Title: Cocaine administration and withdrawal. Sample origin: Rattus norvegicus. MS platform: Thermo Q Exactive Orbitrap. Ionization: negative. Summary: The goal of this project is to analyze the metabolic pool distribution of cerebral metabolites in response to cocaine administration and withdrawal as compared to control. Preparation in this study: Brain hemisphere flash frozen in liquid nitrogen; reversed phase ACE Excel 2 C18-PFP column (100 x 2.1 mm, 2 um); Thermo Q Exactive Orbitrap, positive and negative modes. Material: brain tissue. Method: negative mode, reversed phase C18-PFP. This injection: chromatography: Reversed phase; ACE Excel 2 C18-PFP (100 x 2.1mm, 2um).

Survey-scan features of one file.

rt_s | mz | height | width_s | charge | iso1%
360 | 748.7 | 1.4e4 | 2 | - | -
360 | 991.7 | 1.3e4 | 2 | - | -
360 | 219.3 | 1.3e4 | 4 | - | -
360 | 575.5 | 1.1e4 | 2 | - | -
360 | 842.8 | 1.1e4 | 5 | - | -
360 | 853.6 | 1.1e4 | 8 | - | -
360 | 713.6 | 1.0e4 | 4 | - | -
360 | 197.2 | 8.6e3 | 10 | - | -
360 | 385.3 | 6.5e3 | 2 | - | -
360 | 642.4 | 6.4e3 | 2 | - | -
360 | 356.5 | 4.5e4 | 2 | - | -
360 | 658.8 | 3.4e4 | 6 | - | -
360 | 789.6 | 2.7e4 | 17 | - | -
360 | 950.2 | 2.4e4 | 3 | - | -
360 | 910.3 | 2.2e4 | 5 | - | -
360 | 293.3 | 2.0e4 | 2 | - | -
360 | 919.0 | 1.6e4 | 2 | 1 | 52
360 | 729.7 | 1.6e4 | 2 | - | -
360 | 858.2 | 1.4e4 | 4 | - | -
360 | 771.4 | 1.1e4 | 5 | - | -
360 | 884.0 | 9.5e3 | 6 | - | -
360 | 441.4 | 9.5e3 | 4 | - | -
360 | 384.1 | 9.3e3 | 3 | - | -
360 | 757.8 | 8.6e3 | 5 | - | -
360 | 484.3 | 7.0e3 | 2 | - | -
360 | 565.6 | 3.1e4 | 4 | - | -
360 | 679.8 | 1.7e4 | 3 | - | -
360 | 651.6 | 1.6e4 | 8 | - | -
360 | 705.5 | 1.3e4 | 2 | - | -
360 | 205.2 | 1.1e4 | 3 | - | -
360 | 615.3 | 8.0e3 | 5 | - | -
361 | 660.7 | 3.1e4 | 14 | - | -
361 | 558.2 | 2.2e4 | 3 | - | -
361 | 519.6 | 2.0e4 | 4 | - | -
361 | 588.1 | 1.6e4 | 3 | - | -
361 | 691.9 | 1.5e4 | 1 | - | -
361 | 694.1 | 1.2e4 | 3 | - | -
361 | 159.0 | 1.2e4 | 5 | - | -
361 | 261.3 | 1.1e4 | 6 | - | -
361 | 917.5 | 9.7e3 | 5 | - | -
